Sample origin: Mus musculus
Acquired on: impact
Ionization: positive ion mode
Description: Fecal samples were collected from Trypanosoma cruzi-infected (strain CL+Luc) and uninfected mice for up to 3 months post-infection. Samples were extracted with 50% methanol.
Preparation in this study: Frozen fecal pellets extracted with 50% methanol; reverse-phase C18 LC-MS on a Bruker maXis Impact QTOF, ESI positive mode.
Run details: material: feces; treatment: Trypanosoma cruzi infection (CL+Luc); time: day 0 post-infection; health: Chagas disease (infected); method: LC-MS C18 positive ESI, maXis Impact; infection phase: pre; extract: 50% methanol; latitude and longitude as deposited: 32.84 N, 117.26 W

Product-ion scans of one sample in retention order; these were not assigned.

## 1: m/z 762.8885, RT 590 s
[117.097[100]|447.294[88]|175.138[83]|737.502[74]|438.292[68]|505.336[67]|467.314[66]|679.462[63]|563.379[63]|496.332[60]|621.421[60]|409.270[58]|389.254[53]|525.353[48]|233.179[48]|554.375[46]|157.128[45]|115.081[40]|99.086[38]|525.854[37]|380.250[37]|467.813[35]|186.130[31]|738.508[29]|496.833[29]|313.203[27]|438.793[27]|87.050[27]|351.229[25]|108.091[23]|371.244[22]|409.770[22]|612.419[22]|564.381[21]|622.424[21]|583.396[21]]

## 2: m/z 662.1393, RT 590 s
[117.096[100]|175.138[65]|447.295[58]|505.337[47]|157.128[45]|389.253[41]|133.092[40]|115.081[35]|621.418[33]|99.087[32]|233.179[31]|477.309[30]|658.774[28]|563.379[27]|331.213[25]|659.436[25]|177.118[24]|433.280[24]|579.376[24]|609.382[23]|659.110[23]|419.264[22]|377.218[22]|491.317[22]|435.258[22]|519.331[21]|548.357[20]|490.314[20]|607.406[20]|87.052[19]|375.234[19]|347.209[19]]

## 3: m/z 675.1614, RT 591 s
[673.113[100]|117.097[89]|672.777[82]|175.138[69]|447.296[64]|505.339[53]|673.449[51]|389.254[51]|621.419[43]|563.382[43]|157.128[37]|233.178[35]|115.080[32]|133.091[30]|99.087[29]|313.203[24]|653.408[24]|186.129[23]|425.263[22]|454.286[22]|491.319[22]|438.290[21]|537.324[21]|595.368[21]|177.118[21]|541.352[19]|331.213[18]|409.269[18]|665.444[17]]

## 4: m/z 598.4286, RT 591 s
[389.256[100]|447.294[80]|117.097[73]|505.340[59]|595.391[56]|175.139[52]|482.319[46]|593.390[45]|535.347[42]|563.381[39]|419.267[38]|361.221[37]|506.340[34]|424.273[33]|157.128[32]|409.269[30]|477.303[30]|433.283[29]|448.297[27]|596.923[27]|453.297[27]|366.231[26]|564.378[26]|313.201[25]|331.209[24]|87.051[24]|424.776[24]|371.249[22]|380.243[22]|157.111[22]|594.394[21]|233.179[21]]

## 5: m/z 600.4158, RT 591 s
[600.408[100]|447.293[11]|389.254[9]|505.335[8]|563.378[7]|419.266[7]|593.386[7]|506.337[5]|117.095[5]|351.228[4]|99.086[4]|361.223[4]|453.298[4]|157.124[4]|175.140[4]|535.351[4]|438.296[4]|477.303[4]|395.254[3]|371.240[3]|594.383[3]|331.213[3]|186.130[3]|157.110[3]|87.051[3]|564.375[3]|115.080[3]|409.263[3]|545.375[3]|540.351[3]|380.750[3]|233.177[3]]

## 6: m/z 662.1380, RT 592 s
[117.097[100]|447.293[73]|175.139[69]|621.419[54]|389.253[54]|505.336[47]|233.180[44]|563.376[42]|115.082[40]|99.087[34]|609.383[31]|133.092[30]|490.315[29]|157.128[29]|87.050[29]|658.771[28]|491.322[27]|435.260[27]|377.217[27]|432.274[25]|607.406[25]|493.299[24]|151.091[23]|331.214[22]|371.243[22]|433.277[21]|374.235[21]|313.202[20]|622.427[19]|409.272[19]|380.248[18]|89.065[18]]

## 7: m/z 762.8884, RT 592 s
[117.097[100]|737.502[84]|447.294[82]|175.138[80]|438.291[74]|505.336[73]|467.312[72]|621.419[66]|496.333[62]|679.461[61]|409.270[57]|563.378[57]|233.180[55]|389.254[54]|157.128[51]|525.353[47]|99.087[41]|380.250[39]|186.129[39]|115.081[38]|215.150[36]|525.855[35]|554.375[35]|467.814[34]|108.092[34]|496.835[33]|157.109[32]|583.393[32]|438.793[28]|448.300[28]|680.466[28]|738.505[27]|313.202[27]|351.226[26]|506.338[25]|554.876[24]]

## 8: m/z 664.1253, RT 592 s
[117.097[100]|447.294[96]|389.255[86]|563.377[80]|175.138[78]|621.421[71]|505.336[70]|133.091[49]|115.082[49]|409.268[47]|461.293[45]|490.317[45]|99.088[43]|233.180[42]|377.218[42]|157.128[40]|186.130[40]|331.210[40]|432.271[40]|435.259[38]|177.118[37]|438.292[36]|313.202[36]|403.251[35]|519.337[33]|380.253[32]|551.340[32]|89.066[31]|371.242[31]]

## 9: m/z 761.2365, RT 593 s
[117.097[100]|467.311[90]|438.291[84]|175.139[81]|496.332[80]|447.294[78]|409.270[77]|737.502[74]|679.463[71]|525.352[68]|389.252[67]|505.338[66]|233.179[65]|563.376[58]|554.371[57]|621.422[53]|380.249[52]|467.815[51]|438.794[44]|186.129[42]|583.396[39]|99.087[36]|313.202[36]|409.773[36]|157.126[36]|115.081[35]|525.857[33]|496.836[33]|738.505[33]|622.427[31]|612.412[31]|554.875[30]|506.341[27]|680.461[27]|371.242[27]|87.050[26]]

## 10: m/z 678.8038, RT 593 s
[117.097[100]|505.338[76]|447.298[76]|389.254[68]|175.138[57]|563.375[54]|621.420[52]|157.129[40]|233.179[36]|512.330[36]|313.200[35]|653.408[34]|483.309[33]|396.241[31]|675.952[31]|675.448[31]|363.201[30]|425.265[30]|99.086[29]|595.369[28]|512.824[28]|186.131[27]|541.353[27]|115.080[27]|479.284[27]|371.248[26]|87.051[26]|133.091[26]|454.282[26]|177.116[25]|409.270[23]|537.331[23]|564.381[21]|448.298[21]|622.424[21]]

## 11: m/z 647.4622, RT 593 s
[117.097[100]|175.138[81]|447.297[76]|621.419[66]|389.256[64]|563.378[62]|505.334[59]|99.087[47]|233.179[45]|623.403[42]|449.273[35]|115.082[34]|313.200[33]|565.359[32]|549.367[31]|87.050[31]|439.283[30]|506.343[29]|410.257[28]|133.092[28]|391.232[28]|157.127[26]|637.411[26]|433.277[26]|497.326[26]|507.320[25]|491.322[24]|468.304[24]|644.428[24]|409.272[24]|526.343[23]|607.406[23]|375.236[23]|331.214[22]|371.241[22]]

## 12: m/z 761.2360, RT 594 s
[467.311[100]|117.097[98]|438.291[96]|496.332[94]|409.272[94]|447.294[89]|737.505[88]|505.339[78]|175.139[77]|679.463[76]|621.422[72]|525.353[69]|563.378[69]|389.253[66]|380.249[65]|554.376[63]|157.128[57]|233.180[57]|467.815[52]|409.770[47]|438.794[47]|525.854[44]|496.836[42]|186.129[42]|554.877[41]|351.228[40]|680.467[36]|738.509[36]|115.081[34]|313.203[34]|583.395[33]|99.087[31]|371.245[29]|448.300[28]|108.093[28]|380.751[28]]

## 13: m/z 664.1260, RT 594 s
[117.097[100]|447.297[98]|389.254[89]|505.338[81]|175.139[75]|621.419[64]|563.380[61]|403.251[55]|313.202[51]|432.274[50]|490.318[49]|99.087[49]|157.127[45]|374.233[43]|371.243[39]|409.271[38]|133.091[37]|233.180[37]|609.381[37]|151.091[35]|377.216[35]|461.295[35]|351.226[34]|186.129[33]|115.081[33]|331.211[31]|89.067[30]|409.773[28]|435.263[28]]

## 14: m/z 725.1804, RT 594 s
[117.097[100]|722.149[66]|175.138[63]|721.811[43]|115.081[43]|133.091[42]|157.127[42]|722.483[41]|233.180[31]|99.087[30]|721.990[30]|723.487[28]|87.050[26]|721.482[23]|463.292[22]|563.375[21]|432.276[21]|89.066[19]|621.420[19]|609.390[19]|593.388[19]|722.813[19]|504.329[18]|405.251[18]|709.473[18]|637.414[17]|653.409[17]|681.448[17]|651.436[17]|108.091[17]|435.258[16]|389.247[16]|505.339[16]|711.454[16]|391.235[16]|695.453[16]]

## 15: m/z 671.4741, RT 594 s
[117.097[100]|175.138[66]|447.295[57]|649.440[51]|669.435[45]|648.771[45]|115.081[42]|389.258[42]|649.102[36]|669.935[35]|505.335[33]|563.376[33]|157.128[32]|99.086[31]|621.421[31]|233.178[30]|483.310[26]|133.092[23]|186.129[20]|371.238[20]|448.300[19]|313.207[18]|108.091[18]|438.291[18]|305.161[17]|454.285[17]|562.364[17]|446.285[17]|595.365[16]|487.323[16]|409.270[16]|668.773[16]|425.265[15]|479.280[15]]

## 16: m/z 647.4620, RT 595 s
[447.296[100]|117.097[89]|175.140[77]|505.338[70]|389.254[66]|621.419[58]|449.278[51]|563.377[49]|99.087[40]|468.302[38]|313.202[38]|644.095[37]|391.235[36]|623.401[36]|115.082[35]|333.192[35]|186.129[34]|133.091[33]|233.179[32]|177.118[31]|565.362[31]|433.279[30]|497.327[29]|381.238[28]|439.282[26]|507.313[25]|429.287[25]|555.365[24]|410.264[24]|87.050[23]|81.038[23]|448.302[23]|331.211[22]]

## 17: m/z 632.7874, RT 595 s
[117.097[100]|447.294[89]|175.138[81]|389.255[76]|505.337[71]|621.423[65]|563.380[56]|521.330[50]|405.248[44]|380.246[41]|463.291[38]|233.181[38]|157.128[36]|409.269[35]|87.051[35]|133.091[34]|331.209[34]|579.374[34]|549.358[34]|607.410[33]|99.087[33]|475.310[31]|506.341[31]|115.082[30]|375.238[28]|313.202[28]|448.299[28]|438.291[26]|504.331[25]|491.322[25]|347.211[24]|371.244[24]]

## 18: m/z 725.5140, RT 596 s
[117.096[100]|175.138[92]|722.482[76]|722.145[74]|721.809[70]|233.180[58]|157.127[57]|133.092[50]|115.081[47]|505.333[45]|447.294[41]|87.051[37]|679.456[35]|99.087[34]|722.813[33]|621.413[31]|723.473[30]|89.067[29]|563.379[28]|177.119[27]|477.306[27]|709.472[26]|389.257[25]|721.991[25]|393.214[24]|681.445[23]|151.091[21]|651.427[21]|665.446[21]|463.292[20]|504.321[20]|697.426[20]|469.294[19]|144.084[19]|255.159[19]|381.241[18]]

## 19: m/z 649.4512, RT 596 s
[447.296[100]|389.254[99]|563.379[82]|505.334[66]|117.097[65]|175.138[62]|439.284[58]|468.307[57]|621.424[57]|449.278[53]|410.263[50]|409.271[49]|381.240[48]|177.118[45]|623.399[44]|497.326[43]|380.250[42]|133.092[38]|526.346[37]|391.235[37]|233.181[36]|507.314[35]|99.086[35]|313.205[35]|115.083[33]|565.358[33]|647.434[33]|333.189[32]|468.803[31]|448.299[30]|438.292[30]|87.050[30]|351.227[29]]

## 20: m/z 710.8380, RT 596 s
[117.097[100]|175.139[74]|707.807[60]|157.127[57]|233.179[49]|99.087[49]|707.472[43]|115.081[43]|133.093[35]|87.049[34]|708.143[32]|695.463[32]|593.385[32]|419.263[31]|447.293[29]|637.415[28]|707.134[28]|621.422[27]|651.435[26]|89.066[26]|405.252[26]|461.292[25]|505.335[24]|681.438[24]|463.292[23]|361.223[23]|108.093[22]|507.320[22]|623.399[21]|403.254[21]|707.221[21]|435.260[20]|667.427[20]|374.233[20]|446.287[20]|521.328[19]]

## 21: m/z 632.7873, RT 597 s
[117.096[100]|447.295[82]|505.338[73]|389.254[72]|563.379[69]|621.422[67]|175.137[50]|405.248[48]|233.180[45]|579.372[37]|463.291[37]|446.290[36]|133.092[36]|313.201[31]|157.128[31]|186.129[30]|521.330[29]|409.270[28]|99.086[27]|347.206[27]|417.269[26]|448.299[26]|504.331[24]|371.245[23]|331.210[23]|506.344[23]|380.250[23]|115.080[22]|87.050[22]|477.304[21]|475.313[21]]

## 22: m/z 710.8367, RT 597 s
[117.097[100]|175.139[82]|133.092[68]|707.472[64]|157.128[64]|707.807[53]|563.375[48]|115.080[43]|99.087[38]|447.290[38]|233.177[36]|505.333[33]|177.118[33]|87.051[32]|89.067[31]|679.467[30]|707.137[30]|708.469[30]|477.308[29]|313.201[28]|651.428[27]|491.323[26]|389.248[25]|621.423[25]|609.384[24]|144.084[24]|419.265[23]|681.450[23]|410.259[23]|695.456[23]|375.238[22]|607.398[22]|475.305[22]|637.416[21]]

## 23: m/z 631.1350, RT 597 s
[447.295[100]|117.097[89]|389.254[88]|563.378[71]|505.337[63]|175.138[58]|621.421[58]|405.249[42]|463.288[38]|579.374[32]|115.082[32]|186.128[31]|417.270[31]|438.292[30]|380.250[29]|446.286[28]|475.311[28]|331.217[27]|371.246[26]|99.087[26]|233.181[26]|521.334[25]|388.245[23]|157.127[23]|506.339[23]|409.269[23]|564.381[22]|503.320[22]|313.203[22]|504.329[22]|347.209[20]]

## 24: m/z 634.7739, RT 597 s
[447.297[100]|505.338[90]|389.255[89]|117.096[89]|563.377[70]|175.139[60]|621.421[57]|475.311[56]|388.249[50]|380.249[48]|463.286[48]|313.204[46]|579.375[46]|405.248[46]|417.268[41]|331.215[40]|521.336[40]|533.354[40]|446.289[39]|631.413[37]|631.664[37]|233.179[37]|409.272[31]|371.244[30]|438.291[30]|525.350[30]|409.772[29]|359.227[29]|157.128[29]|133.092[29]|504.334[29]|186.130[28]|467.310[28]]

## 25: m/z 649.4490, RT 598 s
[649.441[100]|447.295[19]|117.096[15]|389.257[15]|563.379[13]|621.417[13]|505.336[12]|175.139[12]|439.281[11]|410.261[10]|381.240[9]|497.321[9]|449.274[8]|468.302[8]|448.292[7]|623.394[7]|157.109[7]|647.447[7]|157.125[7]|565.361[7]|380.249[7]|233.178[6]|177.118[6]|371.241[6]|99.086[6]|467.310[6]|496.326[6]|507.310[6]|313.202[5]|468.804[5]|526.346[5]|333.193[5]|622.415[5]|564.377[5]|133.092[5]]

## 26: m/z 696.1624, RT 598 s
[117.097[100]|175.138[85]|692.797[57]|99.086[54]|693.128[47]|233.180[46]|87.051[45]|157.128[43]|563.378[42]|505.334[39]|115.081[37]|679.462[36]|438.291[35]|467.313[35]|133.092[34]|447.298[30]|405.251[29]|89.067[29]|681.440[28]|593.389[28]|446.289[28]|419.271[26]|313.202[26]|389.253[25]|186.130[25]|565.361[25]|449.273[24]|108.093[24]|693.467[23]|535.343[22]|177.118[22]|549.360[22]|579.373[22]|665.451[22]|375.238[21]|623.404[21]]

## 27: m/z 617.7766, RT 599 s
[447.294[100]|117.096[80]|389.253[78]|505.335[72]|175.138[63]|361.224[43]|563.380[42]|424.273[42]|419.262[41]|453.297[40]|615.418[40]|615.670[39]|477.304[38]|535.343[37]|593.390[36]|99.087[35]|157.127[32]|313.200[32]|438.293[30]|448.298[30]|395.257[29]|615.921[28]|511.843[25]|233.180[25]|438.797[24]|366.236[24]|371.245[24]|482.821[23]|87.052[23]|375.237[22]|511.343[22]|409.270[22]]

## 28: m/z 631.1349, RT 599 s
[447.297[100]|389.255[82]|117.097[80]|505.337[69]|175.137[60]|621.418[56]|563.380[54]|446.291[50]|99.087[46]|521.334[39]|579.374[38]|405.248[37]|371.246[37]|475.310[37]|463.290[36]|233.179[34]|629.420[34]|313.202[34]|331.213[33]|629.080[32]|417.269[32]|448.303[31]|409.272[29]|115.080[28]|157.127[28]|504.332[28]|133.092[26]|157.110[26]|347.205[25]|87.051[24]|562.369[24]|628.759[24]]

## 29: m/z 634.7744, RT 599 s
[447.296[100]|505.337[77]|117.097[74]|621.418[67]|389.255[66]|563.378[58]|446.288[46]|475.308[46]|157.128[45]|409.271[45]|417.269[45]|405.249[44]|313.204[43]|388.252[41]|463.293[39]|504.330[38]|175.137[38]|331.215[38]|631.914[33]|579.378[32]|186.129[30]|467.315[29]|99.086[28]|233.179[27]|521.334[27]|506.337[26]|359.225[26]|371.247[25]|631.663[25]|380.250[25]|448.299[25]|115.081[25]|347.207[24]]

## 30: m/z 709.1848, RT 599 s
[707.136[100]|706.801[81]|707.471[76]|117.097[60]|175.138[54]|505.337[46]|447.285[45]|563.378[42]|389.251[41]|621.419[39]|679.463[37]|157.128[32]|99.086[30]|115.081[29]|233.181[26]|639.395[26]|476.297[21]|133.091[21]|607.407[21]|407.230[21]|349.187[20]|622.422[20]|380.251[19]|697.443[19]|177.119[19]|448.298[18]|653.416[17]|157.109[17]|506.341[17]|313.201[16]|108.091[16]|144.084[16]|534.343[16]|186.130[16]|331.210[15]|564.383[15]]
